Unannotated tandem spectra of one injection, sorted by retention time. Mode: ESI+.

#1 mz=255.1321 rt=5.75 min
OTHER PEAKS: 238.0531 227.1050 225.1510 219.0540 211.1981 210.1561 207.1571 195.0661
MAIN PEAKS: 237.1141 209.1481

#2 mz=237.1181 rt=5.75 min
OTHER PEAKS: 222.0880 220.0351 208.1620 195.1501 183.0250
MAIN PEAKS: 219.0701 210.1810 209.1581 207.1461 182.0841

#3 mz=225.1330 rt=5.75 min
MAIN PEAKS: 219.0731 207.9761 207.1610 198.0690 197.1891 195.0951 183.0581 182.1211 181.0431 178.0871

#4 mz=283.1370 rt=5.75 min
OTHER PEAKS: 265.9930 247.1111 240.0310 236.1280 235.1351 223.1050 211.1560 195.1121
MAIN PEAKS: 265.0630 239.0891

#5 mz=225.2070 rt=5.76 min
OTHER PEAKS: 222.0321 221.1081 220.0740 218.0371 207.1730 198.1041 196.1721 169.1580 141.0600
MAIN PEAKS: 197.2161

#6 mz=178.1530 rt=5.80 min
OTHER PEAKS: 161.0261 160.0351 151.0291 149.1041 137.0011 136.1480 132.0601 122.0131 110.0500
MAIN PEAKS: 150.1141

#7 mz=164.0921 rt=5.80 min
OTHER PEAKS: 147.0231 146.0890 137.0681 122.0330 118.1571 111.1010 94.0760
MAIN PEAKS: 136.0861 110.0910 108.0081

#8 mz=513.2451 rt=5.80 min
OTHER PEAKS: 496.2090 468.1741 467.2281 400.1371 382.1160 286.1100 283.1500
MAIN PEAKS: 495.2101 485.2361 396.2420

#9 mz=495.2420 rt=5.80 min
OTHER PEAKS: 478.1631 468.1960 450.1841 421.3101 396.1331 383.1871 308.0851
MAIN PEAKS: 477.2081 467.2910 382.1830

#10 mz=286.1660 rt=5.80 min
OTHER PEAKS: 189.9471 189.0760 174.0100 172.0360 144.0600 143.1761 85.9500
MAIN PEAKS: 173.1451 171.1051 116.0631

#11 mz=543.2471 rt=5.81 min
OTHER PEAKS: 526.2560 498.1821 472.2501 470.2291 446.1641 415.1990 285.1880
MAIN PEAKS: 525.2281 516.2840 515.2021

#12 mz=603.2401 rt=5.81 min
OTHER PEAKS: 528.2701 516.2031 507.1541 388.2770 318.2020 189.2311
MAIN PEAKS: 506.2111 416.2650 415.1850 387.1911

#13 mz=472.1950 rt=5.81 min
OTHER PEAKS: 455.0821 445.1951 427.2101 387.1430 375.1680 325.1941 290.1300 268.1261
MAIN PEAKS: 454.1790 444.1891

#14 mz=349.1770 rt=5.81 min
OTHER PEAKS: 332.0970 322.1100 313.1200 303.1341 301.1100 205.1291 177.1101 132.0511
MAIN PEAKS: 331.1301 321.1960

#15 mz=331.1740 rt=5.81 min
OTHER PEAKS: 314.0351 304.1411 303.0700 285.1320 283.0821 257.0721 217.0761 206.1571
MAIN PEAKS: 313.0531 205.1571

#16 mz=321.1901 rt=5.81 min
OTHER PEAKS: 278.0811 219.1991 163.1221
MAIN PEAKS: 303.1490 292.1151 291.1371 275.0790 212.1630 191.1171 179.0790

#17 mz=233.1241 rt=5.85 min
OTHER PEAKS: 205.1701 189.1290 164.0441 147.0361 120.0401 119.1591 86.0660
MAIN PEAKS: 188.1301 136.0481 70.0481

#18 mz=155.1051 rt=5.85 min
OTHER PEAKS: 138.0811 127.1351 114.0031 109.9881 96.0950 82.0300
MAIN PEAKS: 137.0811 113.0961

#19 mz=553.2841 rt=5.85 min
OTHER PEAKS: 535.3640 467.1161 466.1770 365.2271 344.0611 287.0901 268.0800
MAIN PEAKS: 343.1381 286.1020 188.9960

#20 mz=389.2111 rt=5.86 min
OTHER PEAKS: 372.1050 370.1741 362.1671 353.1460 342.1131 341.1711 324.1131 245.2050
MAIN PEAKS: 371.1880 323.1731

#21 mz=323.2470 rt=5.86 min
OTHER PEAKS: 305.2411 278.1790 255.1210 211.1421 165.1321 141.1280 96.0480
MAIN PEAKS: 277.1731 210.0981 164.1251

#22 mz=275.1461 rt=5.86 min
OTHER PEAKS: 258.1091 257.1371 248.1431 247.1251 215.1490 192.0911 168.1171 163.1051 106.9831
MAIN PEAKS: 191.1141

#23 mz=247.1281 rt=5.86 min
OTHER PEAKS: 230.1061 229.0821 219.1441 202.9480 188.0741 153.1340 146.0761 137.0141
MAIN PEAKS: 202.1151 136.0751

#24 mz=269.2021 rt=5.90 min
OTHER PEAKS: 252.0450 233.1541 223.1261 221.0991 210.1071 208.1901 195.1001 182.1441
MAIN PEAKS: 251.0981 209.1610

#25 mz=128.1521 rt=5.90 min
OTHER PEAKS: 116.8840 111.0590 108.0120 93.0770 86.0411 72.0260 70.8911 69.9980 68.8790
MAIN PEAKS: 110.0891

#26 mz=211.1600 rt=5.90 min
OTHER PEAKS: 209.1430 207.9741 204.1341 183.1211 181.0390 141.1410
MAIN PEAKS: 207.0541 206.1041 205.0410 169.0510

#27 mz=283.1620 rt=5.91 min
OTHER PEAKS: 266.0670 248.0200 247.0830 240.0790 236.1051 235.0880 223.1080 211.1271
MAIN PEAKS: 265.1150 239.1091

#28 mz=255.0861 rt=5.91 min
OTHER PEAKS: 238.1010 228.0821 226.0381 213.1661 212.1580 209.1261 199.0251 187.0891
MAIN PEAKS: 237.1391 227.0871

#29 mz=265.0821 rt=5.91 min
OTHER PEAKS: 224.2351 211.1481 195.0531 167.0091
MAIN PEAKS: 247.0511 237.1021 236.0991 235.1120 223.0791 222.0851

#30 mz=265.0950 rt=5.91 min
OTHER PEAKS: 247.1141 246.1431 238.0411 236.1341 235.1211 224.1571 221.2501
MAIN PEAKS: 237.1541 223.1130 222.1360

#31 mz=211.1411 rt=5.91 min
OTHER PEAKS: 207.0241 194.0300 182.0780 170.0631 167.0860
MAIN PEAKS: 206.1010 205.1480 193.1141 183.0681 169.1171

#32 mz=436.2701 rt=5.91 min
OTHER PEAKS: 418.2720 365.1931 349.1421 323.1241 294.1761 268.0511 240.1651 226.1431
MAIN PEAKS: 409.2010 408.2350

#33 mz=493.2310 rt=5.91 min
OTHER PEAKS: 466.1031 456.0901 445.1851 378.1541 349.1610
MAIN PEAKS: 476.1991 475.1530 474.1051 465.1400 424.2641

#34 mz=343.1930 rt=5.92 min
OTHER PEAKS: 326.0191 325.1581 286.1620 269.0360 240.9261 189.0500 155.1091 127.1441
MAIN PEAKS: 268.1011 240.1381

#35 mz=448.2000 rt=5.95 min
OTHER PEAKS: 431.2000 429.3470 413.1680 394.1691 383.1780 305.1571 304.1381
MAIN PEAKS: 430.2250 412.2010 382.1810

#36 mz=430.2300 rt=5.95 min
OTHER PEAKS: 413.1950 395.1501 384.2081 383.1931 331.0741 314.1341 313.1411
MAIN PEAKS: 412.1930 394.1611 382.2010

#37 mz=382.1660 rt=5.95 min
OTHER PEAKS: 364.1991 337.1481 284.1110 211.0430 196.1060 188.0180 150.1401
MAIN PEAKS: 336.1691 283.1250 210.1151

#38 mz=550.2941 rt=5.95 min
OTHER PEAKS: 523.2340 505.3040 493.3110 453.1780 437.1150 436.2660 269.2190
MAIN PEAKS: 533.2830 532.2671 522.2371

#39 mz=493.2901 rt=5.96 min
OTHER PEAKS: 476.1710 466.1941 448.2180 422.1550 396.1950 380.1400 365.2350 269.1721
MAIN PEAKS: 475.2290 465.2720

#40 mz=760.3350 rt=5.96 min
OTHER PEAKS: 737.3870 724.2681 716.2911 715.3021 532.3791 475.2961
MAIN PEAKS: 743.3020 742.2531 741.3370 723.2320

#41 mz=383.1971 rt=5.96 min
OTHER PEAKS: 296.0391 287.1880 285.2870 280.1870 211.0370 171.0750 142.0770 116.0150
MAIN PEAKS: 286.1221 173.1241

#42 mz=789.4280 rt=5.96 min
OTHER PEAKS: 762.4360 752.2631 747.1980 724.2231
MAIN PEAKS: 772.2211 771.1670 770.2731 754.2090 753.2281 675.3170

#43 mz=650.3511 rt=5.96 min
OTHER PEAKS: 563.3021 478.5231 326.1530 325.2141
MAIN PEAKS: 632.3741 564.3431 535.2730 440.1771 383.1430 286.0651

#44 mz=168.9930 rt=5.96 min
OTHER PEAKS: 154.9100 124.9350
MAIN PEAKS: 152.0400 141.9790 140.9751 138.1191 124.1100 92.0540 84.1120 69.9350

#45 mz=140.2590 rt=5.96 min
OTHER PEAKS: 123.1661 115.0701 114.0690 112.0731 111.1101 96.1160 95.1171
MAIN PEAKS: 122.1271 98.1091 84.1021

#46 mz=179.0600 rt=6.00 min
OTHER PEAKS: 152.4510
MAIN PEAKS: 150.9600

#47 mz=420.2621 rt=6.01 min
OTHER PEAKS: 393.2681 336.1611 307.1890 239.1321 220.1761 210.1111
MAIN PEAKS: 392.3151 335.1281 238.1201 183.1411

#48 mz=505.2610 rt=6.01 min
OTHER PEAKS: 476.1501 439.3011
MAIN PEAKS: 488.0991 487.2720 486.2361 477.2631 469.2531 461.1601 448.2131 220.1360

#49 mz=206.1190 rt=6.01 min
MAIN PEAKS: 201.0480 191.0820 180.9440 179.1100 176.0740

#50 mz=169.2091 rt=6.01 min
OTHER PEAKS: 152.0440 151.1551 142.1290 140.1100 125.1551 112.9640 84.0601 70.0410
MAIN PEAKS: 141.1410 124.0961

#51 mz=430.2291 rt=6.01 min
OTHER PEAKS: 386.2480 385.1600 333.1230 283.1201 274.1210 268.2010 171.9261
MAIN PEAKS: 412.1601 403.2890 402.2691

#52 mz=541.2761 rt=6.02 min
OTHER PEAKS: 514.3281 513.2250 511.1080 506.2440 505.1360 494.0710 475.1690 426.2881
MAIN PEAKS: 524.2061 523.2651

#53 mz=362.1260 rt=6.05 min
OTHER PEAKS: 334.1161 291.1400 274.1060 262.1301 236.1211
MAIN PEAKS: 344.1031 320.1381 302.1121 292.1050 268.0271

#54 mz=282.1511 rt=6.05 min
OTHER PEAKS: 265.1790 263.9920 254.0190 222.1081 210.1731 208.0760 187.9931 166.0010 138.1840
MAIN PEAKS: 182.0131

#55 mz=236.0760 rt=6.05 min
OTHER PEAKS: 231.0010 217.9981 208.2120 148.0731 122.1280 120.9450 109.1450
MAIN PEAKS: 207.0610 176.0961 120.0381

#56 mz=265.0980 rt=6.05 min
OTHER PEAKS: 221.1611
MAIN PEAKS: 247.0381 237.1351 236.1581 235.0051 223.1111 222.2041 220.1080 219.0891 206.0630

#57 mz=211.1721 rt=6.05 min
OTHER PEAKS: 207.0721 205.1631 195.0781 194.1460 170.0530 167.0461 134.0500
MAIN PEAKS: 206.0581 193.0681 169.1040

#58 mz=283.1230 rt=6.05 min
OTHER PEAKS: 266.1050 247.0860 240.0601 237.1091 236.1120 235.1261 223.1451 211.1120
MAIN PEAKS: 265.1350 239.0991

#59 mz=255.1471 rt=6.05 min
OTHER PEAKS: 226.1571 225.0031 212.0711 209.9610 169.1871 142.1341
MAIN PEAKS: 236.9690 228.1181 227.0740 209.2391

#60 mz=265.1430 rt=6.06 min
OTHER PEAKS: 238.1101 236.0581 224.1841 195.0591 167.0530
MAIN PEAKS: 247.1011 237.0981 235.1800 223.1651 222.1261

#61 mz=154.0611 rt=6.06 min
OTHER PEAKS: 150.1311 126.0440 123.9901 85.1001 84.0300
MAIN PEAKS: 136.0591 127.0431 125.0641 97.1230 70.0021

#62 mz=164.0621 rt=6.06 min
OTHER PEAKS: 122.0710 96.0600
MAIN PEAKS: 146.0860 145.1611 136.0461 135.0750 134.1470 133.0241 121.1210 108.1321

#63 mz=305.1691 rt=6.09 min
OTHER PEAKS: 235.0721 221.1971 208.1011 195.2321 181.1311 167.1121 152.1401 109.0111
MAIN PEAKS: 277.2031 180.1231

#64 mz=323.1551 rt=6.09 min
OTHER PEAKS: 306.1210 305.1330 304.1971 296.1421 294.0980 293.1501 209.1480 197.2431 181.0741
MAIN PEAKS: 295.1741

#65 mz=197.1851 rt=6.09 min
OTHER PEAKS: 180.0971 171.0941 170.0931 153.0121 152.1321 141.1521 128.9931 72.0911
MAIN PEAKS: 169.1161 70.0321

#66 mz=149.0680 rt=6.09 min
OTHER PEAKS: 125.0951 123.1220 120.1090 107.1410 94.0871 78.9690 66.9000
MAIN PEAKS: 131.1370 121.0610 56.9790

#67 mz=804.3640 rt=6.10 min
OTHER PEAKS: 786.2891 634.3041 538.4670 519.1680 454.1271
MAIN PEAKS: 777.4000 776.3781 747.3370 537.2531 480.2591

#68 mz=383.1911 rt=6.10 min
OTHER PEAKS: 365.1471 296.1001 287.0691 268.1721 211.0761 173.0451 171.1311 142.0071 116.1050
MAIN PEAKS: 286.1291

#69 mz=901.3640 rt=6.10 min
OTHER PEAKS: 873.0881 867.3600 864.1201 780.1620
MAIN PEAKS: 884.2841 883.3330 882.4360 865.3140 787.2870 786.3271

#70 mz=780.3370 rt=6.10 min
OTHER PEAKS: 666.2860 647.2751 609.3000 580.2701 509.2241 438.1691
MAIN PEAKS: 665.2751 611.2661 610.2531 608.2900

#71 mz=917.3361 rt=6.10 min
OTHER PEAKS: 907.7330 890.4681 864.1240 859.6661 638.8340
MAIN PEAKS: 900.2740 899.2701 898.2941 881.4001 880.2640

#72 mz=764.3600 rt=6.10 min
MAIN PEAKS: 747.3561 746.3260 745.3290 737.3441 736.3411 665.2590 609.1511 608.2161 594.3071 438.3091

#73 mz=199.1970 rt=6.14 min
OTHER PEAKS: 183.0831 155.1191 137.1730 86.0651
MAIN PEAKS: 181.1611 171.1871 154.1111 153.1290 143.0940 136.1461

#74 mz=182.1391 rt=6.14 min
OTHER PEAKS: 164.9621 155.0751 140.1591 137.1160 112.9901 84.0751 81.0751
MAIN PEAKS: 164.1300 154.1261 136.0861

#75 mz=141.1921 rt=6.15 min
OTHER PEAKS: 123.1370 115.0490 84.0740
MAIN PEAKS: 114.1280 96.0991 70.0561

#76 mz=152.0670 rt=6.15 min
OTHER PEAKS: 123.1130 108.0560 95.9890 93.8860 81.0070
MAIN PEAKS: 134.1121 124.1531

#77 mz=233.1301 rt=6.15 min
OTHER PEAKS: 215.0591 189.0820 173.0870 164.0211 147.1131 120.0161
MAIN PEAKS: 205.1581 188.1121 136.0751 70.0171

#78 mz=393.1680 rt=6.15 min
OTHER PEAKS: 374.2751 357.1241 333.1081 315.0941 279.1041 248.1001
MAIN PEAKS: 376.1240 375.1100 346.1030 345.1010

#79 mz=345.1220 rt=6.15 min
OTHER PEAKS: 327.1271 317.1750 303.0881 302.1580 301.2521 299.2121 286.0340 272.0930
MAIN PEAKS: 285.0571 271.1121

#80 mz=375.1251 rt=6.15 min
OTHER PEAKS: 358.1040 347.1171 329.0791 316.1040 261.0620 249.1060 248.1141
MAIN PEAKS: 357.1620 315.1170 314.1611

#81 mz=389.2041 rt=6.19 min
OTHER PEAKS: 370.4160 353.2050 341.1630 322.6560 245.2141 210.1021
MAIN PEAKS: 371.2590 323.2860

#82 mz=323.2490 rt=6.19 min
OTHER PEAKS: 305.1861 278.1871 211.1030 165.0591 141.1201 135.1301 117.1131
MAIN PEAKS: 277.1891 210.1711 164.1271

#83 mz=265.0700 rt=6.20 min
OTHER PEAKS: 220.0321 195.0761
MAIN PEAKS: 247.1881 237.0830 236.0710 235.0641 223.1211 222.1421 219.0991 206.1221

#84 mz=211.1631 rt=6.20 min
OTHER PEAKS: 207.0261 194.0591 182.2260 169.9990 167.0531 134.1530
MAIN PEAKS: 205.9971 205.1011 193.0820 169.0840

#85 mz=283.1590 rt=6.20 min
OTHER PEAKS: 266.0770 265.0911 247.1011 240.0531 236.1131 235.1190 223.1071 211.1291 195.0971
MAIN PEAKS: 239.1161

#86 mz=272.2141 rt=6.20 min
OTHER PEAKS: 255.1301 244.1081 226.2010 225.1451 187.1481 173.0840 126.0841 118.0480
MAIN PEAKS: 254.2081 243.1391

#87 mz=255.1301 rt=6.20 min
OTHER PEAKS: 238.0650 237.0121 228.1030 224.1080 210.9431 209.0760 199.0540 133.9930 98.0861
MAIN PEAKS: 227.1440

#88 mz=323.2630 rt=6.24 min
OTHER PEAKS: 278.2131 267.1081 211.1501 165.1131 141.1211 135.1161 108.0711
MAIN PEAKS: 277.2261 210.1731 164.1001

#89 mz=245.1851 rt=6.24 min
OTHER PEAKS: 228.1031 227.2281 217.1880 203.0261 199.9791 132.1111 87.0380
MAIN PEAKS: 199.1611 86.0841

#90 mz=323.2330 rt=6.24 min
OTHER PEAKS: 278.1131 211.1281 165.1380 141.0931 135.0740 117.1200 108.0961
MAIN PEAKS: 277.1870 210.1191 164.1381

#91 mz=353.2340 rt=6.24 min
OTHER PEAKS: 336.1871 334.1051 326.1260 325.1951 324.1931 307.1620 306.1620
MAIN PEAKS: 335.1991 323.1960 305.1620

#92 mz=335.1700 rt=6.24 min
OTHER PEAKS: 318.1851 308.0510 279.0771 222.0960 221.1771
MAIN PEAKS: 317.1871 307.2090 289.2050 261.1880 194.1370

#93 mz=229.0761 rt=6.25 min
OTHER PEAKS: 213.0340 202.1391 187.1131 185.0921 176.0161 158.9951
MAIN PEAKS: 212.0211 186.0821 184.0531 158.0351

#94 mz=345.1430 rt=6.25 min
OTHER PEAKS: 267.0970 230.0421
MAIN PEAKS: 328.1411 327.1671 326.1801 317.1530 316.1381 302.0981 300.2650 229.1210

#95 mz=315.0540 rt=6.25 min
OTHER PEAKS: 298.2491 297.1081 287.9781 286.1060 285.0540 258.9371
MAIN PEAKS: 287.0431 244.0130 232.0471 209.0051

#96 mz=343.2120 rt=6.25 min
OTHER PEAKS: 326.1131 325.1750 298.1771 256.1320 254.1521 246.1401 198.0500 170.1521
MAIN PEAKS: 197.1111 169.1311

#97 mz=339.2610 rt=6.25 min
OTHER PEAKS: 322.2161 321.0041 311.1501 254.1010 226.1461 140.1010 115.1140
MAIN PEAKS: 268.1281 225.1391 169.1611

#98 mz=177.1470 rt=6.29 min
OTHER PEAKS: 160.0571 150.0810 134.0631 122.1421 120.1251 96.0371 82.0901 68.0401
MAIN PEAKS: 149.0970 132.1121

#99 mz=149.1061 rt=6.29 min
OTHER PEAKS: 120.0720 94.8861 82.0611 67.9241
MAIN PEAKS: 134.0981 132.0551 122.0660 121.1581 104.0620 94.0650

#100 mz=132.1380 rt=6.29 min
OTHER PEAKS: 118.1480 105.8941 104.0970 79.0110
MAIN PEAKS: 117.0540 115.1491

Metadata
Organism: Trichophyton erinacei
Mass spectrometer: Orbitrap Fusion
Study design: Culture broth extracts of the dermatophyte Trichophyton erinacei type strain were profiled by LC-MS and molecular networking to detect beta-lactam antibiotics. A pure penicillin G standard was run for comparison.
Strain: IMI 101051
Material: culture broth extract
Medium: Sabouraud dextrose broth
Extract: HP-20 resin, acetone eluate
Project: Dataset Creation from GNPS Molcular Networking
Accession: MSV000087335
